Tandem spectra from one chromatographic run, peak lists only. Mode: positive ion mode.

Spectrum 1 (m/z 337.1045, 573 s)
84.9590 9
117.9539 11
161.1241 8
183.9363 14
248.9424 16
270.8752 5
271.9172 12
272.8833 6
276.8970 13
279.9115 12
282.9933 10
285.0427 10
288.8918 8
289.0136 11
289.8767 14
290.8981 12
294.2063 14
296.9073 10
308.9180 44
309.9070 9
310.1464 10
315.6641 18
324.0841 10
326.1718 14
334.8792 8
335.3001 11
335.3286 10
337.1035 100

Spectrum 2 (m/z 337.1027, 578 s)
156.1030 12
177.0188 7
181.0003 8
200.9439 14
224.2106 7
225.0852 12
229.0749 8
233.9013 5
243.0689 6
270.8411 9
288.9347 15
293.7538 9
300.9213 13
308.8457 8
308.8646 8
308.9114 7
309.9137 13
312.9289 18
326.9238 19
335.2111 11
337.1060 100

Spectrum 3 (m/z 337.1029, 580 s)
111.1131 8
182.0907 8
183.2178 6
270.8893 4
272.8835 5
280.9656 6
283.8818 4
298.8361 4
302.8532 5
306.2973 9
308.9039 11
309.8936 4
310.8992 4
312.9269 5
317.3196 5
318.8788 7
320.2976 5
321.0151 5
330.0975 7
335.2197 5
337.1022 100

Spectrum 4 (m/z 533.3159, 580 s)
112.9898 4
114.9211 3
154.0215 4
170.0936 4
187.0576 3
228.0917 4
234.1266 18
235.1329 8
248.1408 4
250.1580 100
251.1633 20
252.1446 4
319.3794 3
330.8868 3
335.0412 3
359.8666 4
365.1376 4
368.9390 6
400.3599 4
429.3414 6
434.4905 4
435.9430 3
445.2618 5
450.5165 6
450.8455 4
451.7398 4
454.4932 3
454.8198 3
456.9087 3
464.0154 3
468.0225 3
479.3301 3
483.0380 4
505.7832 6
514.2683 4
520.0253 5

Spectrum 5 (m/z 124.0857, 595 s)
84.9581 3
124.0849 100

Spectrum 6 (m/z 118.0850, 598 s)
116.9693 8
117.0719 13
117.9555 12
118.0557 6
118.0830 100
118.1111 5

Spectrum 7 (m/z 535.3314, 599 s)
181.0838 4
184.1098 4
196.1091 14
197.1142 4
252.1308 6
252.1736 100
253.1780 26
419.8450 3
535.3307 13

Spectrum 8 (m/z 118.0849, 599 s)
75.9456 3
97.0053 5
118.0851 100

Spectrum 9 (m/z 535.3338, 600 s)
135.1156 5
173.0152 8
180.0800 5
181.0837 12
185.1108 6
196.0272 5
196.1109 21
197.0869 6
197.1154 15
237.1549 8
252.1744 100
252.2729 5
253.1749 22
259.0909 5
272.9169 5
272.9527 7
283.2830 5
286.1522 7
293.8047 5
333.1616 6
368.2676 6
369.0312 5
381.8493 8
388.1813 5
402.7918 5
420.9682 6
442.7939 7
447.8483 5
464.2611 6
480.3313 8
492.7517 5
493.1891 7
494.7688 5
497.2969 5
508.7702 5
512.0118 10

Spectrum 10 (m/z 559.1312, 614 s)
136.9206 10
225.0379 11
240.1309 8
242.2815 6
242.9131 7
253.9216 8
256.2075 13
268.1243 6
292.9674 8
296.8827 8
300.0820 10
323.8833 9
366.9147 10
368.8908 13
398.2655 6
416.7992 6
424.8308 7
431.8181 8
445.0879 7
453.7286 11
471.8279 6
476.5226 10
478.7490 9
484.7958 6
490.5731 16
492.9067 8
502.7770 9
505.1295 7
507.0424 7
515.4968 12
517.9675 6
526.2549 8
533.9769 7
557.2696 10
557.5214 7
559.1317 100

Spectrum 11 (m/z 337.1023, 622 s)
105.0327 11
119.0861 8
161.1340 9
175.9731 11
177.9928 9
215.8477 7
243.0794 11
270.9163 4
275.1044 11
277.0783 8
280.2832 10
288.8478 6
317.1597 10
318.1566 9
320.2708 11
330.9233 5
331.2109 11
331.8988 6
333.0634 7
333.8832 4
335.1132 7
337.1035 100

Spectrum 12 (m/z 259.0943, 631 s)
128.0580 4
144.9076 5
146.0666 4
187.0369 5
203.0602 5
206.0560 3
210.8810 3
212.9127 6
216.0528 5
216.0796 4
216.8795 5
217.0449 11
218.0533 5
222.8900 6
229.0448 25
234.9396 10
235.8910 10
235.9329 4
236.8985 5
238.1638 7
241.0926 4
244.0683 7
251.8777 4
252.9430 10
255.9003 4
257.1237 3
257.2683 6
259.0974 100

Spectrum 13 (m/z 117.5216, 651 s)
94.9398 100
111.9567 39

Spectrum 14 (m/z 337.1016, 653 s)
97.1023 100
175.0322 88
270.8896 78
295.1510 72
315.1433 56
327.9048 100

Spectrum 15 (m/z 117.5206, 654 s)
94.9461 100
113.9551 86

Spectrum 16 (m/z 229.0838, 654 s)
119.9723 6
121.9717 4
131.0455 8
144.0588 4
145.0633 3
145.9524 4
149.0297 7
155.0853 9
159.0401 8
163.9598 8
164.1488 4
175.0361 23
183.0800 6
185.0557 6
186.0939 5
186.9558 5
187.0318 3
187.0630 5
211.0660 7
213.0525 25
213.9564 6
214.0630 10
217.9545 8
218.8979 6
224.9305 5
229.0868 100

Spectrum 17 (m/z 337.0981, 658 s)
133.9695 6
162.9022 6
174.8983 9
187.0869 16
201.8611 11
216.8756 9
230.8538 8
242.8563 10
262.8593 10
270.8762 9
271.8868 11
274.9660 11
294.8895 13
295.0937 11
305.1591 6
314.8936 7
317.1987 11
329.8781 11
329.9191 8
333.8545 8
337.1020 100

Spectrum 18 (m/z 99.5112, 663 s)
87.9919 33
88.0063 40
97.0093 100
99.5114 55

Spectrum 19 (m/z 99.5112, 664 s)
88.0064 64
97.0094 100

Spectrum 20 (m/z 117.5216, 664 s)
114.5127 97
115.5231 100

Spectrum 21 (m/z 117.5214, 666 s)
104.0154 100
106.0222 81
114.0230 69

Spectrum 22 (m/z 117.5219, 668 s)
94.9410 40
104.9347 83
112.9322 100
114.0261 97

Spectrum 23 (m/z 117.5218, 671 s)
76.9286 100

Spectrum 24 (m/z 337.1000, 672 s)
128.0639 9
156.9873 8
162.8726 5
175.0675 9
184.8880 9
223.1004 5
270.8479 11
272.8358 16
272.9892 17
280.8552 5
283.8421 6
290.8388 9
291.8774 8
293.8583 10
306.8651 11
310.8445 10
312.7697 5
337.1048 100

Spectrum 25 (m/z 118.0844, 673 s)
94.9418 4
104.9337 6
106.0189 4
115.9606 3
118.0840 100

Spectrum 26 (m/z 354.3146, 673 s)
77.0028 10
80.9417 6
86.0437 9
93.0343 7
115.9620 6
131.0887 7
135.0248 5
147.0852 27
154.1035 8
155.1211 9
155.8889 10
192.9739 9
210.9716 6
223.0237 6
230.8617 5
269.8808 7
273.8639 8
278.9025 12
290.8922 6
312.3318 10
313.2849 8
316.7571 6
318.8702 6
330.3167 6
331.3010 49
333.2986 12
333.8438 8
334.7698 6
338.3060 6
349.3047 6
349.3528 5
351.3035 9
351.8438 8
352.1388 10
352.3540 11
354.3110 100

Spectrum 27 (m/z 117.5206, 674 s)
76.9315 100

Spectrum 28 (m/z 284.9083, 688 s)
83.0812 16
125.1098 12
135.9662 13
143.0311 12
183.0777 12
192.8783 7
209.1305 17
215.8841 9
216.8898 11
218.9355 12
233.8954 48
235.8935 11
236.8884 11
238.8814 10
238.9243 16
241.1025 11
243.1442 16
243.8811 25
244.8895 20
245.8814 30
246.8971 12
247.9036 11
248.8991 12
251.9060 27
252.9130 22
256.8880 15
258.8852 10
260.8917 12
261.8941 100
263.8922 29
273.1708 22
279.9035 62
281.8909 8
283.1304 21
283.2736 12

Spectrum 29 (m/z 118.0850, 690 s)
92.9448 5
94.9412 3
113.0222 6
118.0849 100

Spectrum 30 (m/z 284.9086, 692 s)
109.1018 11
117.9603 10
162.9897 8
176.8890 6
181.0878 7
210.8805 10
212.9000 7
213.8749 7
216.1732 10
218.8639 11
220.8957 7
221.8943 6
233.8752 12
233.9017 30
235.0938 6
238.8553 8
238.9189 10
244.0175 10
244.8839 13
248.1275 10
251.9011 13
256.8921 11
258.8889 10
261.8901 43
263.8741 9
266.2781 8
266.9269 7
274.1293 15
279.9026 100
279.9352 12
281.8979 18
282.9064 7
283.1668 7
283.2538 8
283.2910 11
284.9091 14

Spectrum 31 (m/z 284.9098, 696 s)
80.9484 17
94.0624 16
116.9784 15
117.9621 15
174.9843 11
192.8751 14
198.1264 17
199.1677 17
200.2024 17
212.8699 11
212.8920 31
217.8853 14
220.9024 28
228.8884 75
232.8616 8
234.9031 35
235.8952 14
237.9312 17
238.8716 25
239.8721 12
246.9050 16
251.9125 31
256.8847 12
261.8910 100
262.8947 23
266.2769 22
267.2391 12
269.9165 11
277.9071 14
279.9034 46

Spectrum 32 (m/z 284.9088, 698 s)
132.9659 15
133.9748 10
189.0035 13
199.8939 13
210.8770 7
211.8795 10
212.1017 9
215.8880 10
220.8659 34
220.9069 15
230.8588 13
230.8772 13
233.8968 30
238.8844 13
238.9163 10
239.8739 13
242.8867 10
243.8770 28
245.8457 18
251.9102 15
253.8439 10
253.9034 12
253.9418 14
258.8830 11
259.8966 10
261.8005 8
261.8932 100
263.8907 48
277.9079 14
279.9022 53
280.9037 9
281.6954 10
281.9054 18
283.1597 13
283.2747 23
284.9071 25

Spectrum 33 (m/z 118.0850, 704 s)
76.9273 5
94.9414 5
118.0843 100

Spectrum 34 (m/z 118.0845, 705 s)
76.9325 8
85.9394 4
103.9394 3
115.9578 4
118.0844 100

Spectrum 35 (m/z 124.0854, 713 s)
115.9658 2
116.9597 1
124.0853 100

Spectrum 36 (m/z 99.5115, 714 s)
97.0065 52
97.6594 21
99.5111 100

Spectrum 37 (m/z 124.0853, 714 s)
82.0639 1
83.0615 2
84.0591 1
110.0545 1
124.0852 100

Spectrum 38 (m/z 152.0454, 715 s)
111.0036 10
125.0653 9
134.0988 5
136.0972 10
152.0448 100

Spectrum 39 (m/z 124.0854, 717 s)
83.0579 1
115.9593 1
116.9714 1
124.0846 100

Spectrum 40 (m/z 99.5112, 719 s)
83.0244 63
88.0044 32
96.9841 68
97.0088 100

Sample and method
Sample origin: Citrus sinensis
Mass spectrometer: maXis 4G
Preparation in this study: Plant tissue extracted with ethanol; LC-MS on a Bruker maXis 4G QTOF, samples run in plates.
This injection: strain: Temple; material: Leaf; hlb disease rating: 3; genotype: rootstock: Cleopatra Mandarin
Title: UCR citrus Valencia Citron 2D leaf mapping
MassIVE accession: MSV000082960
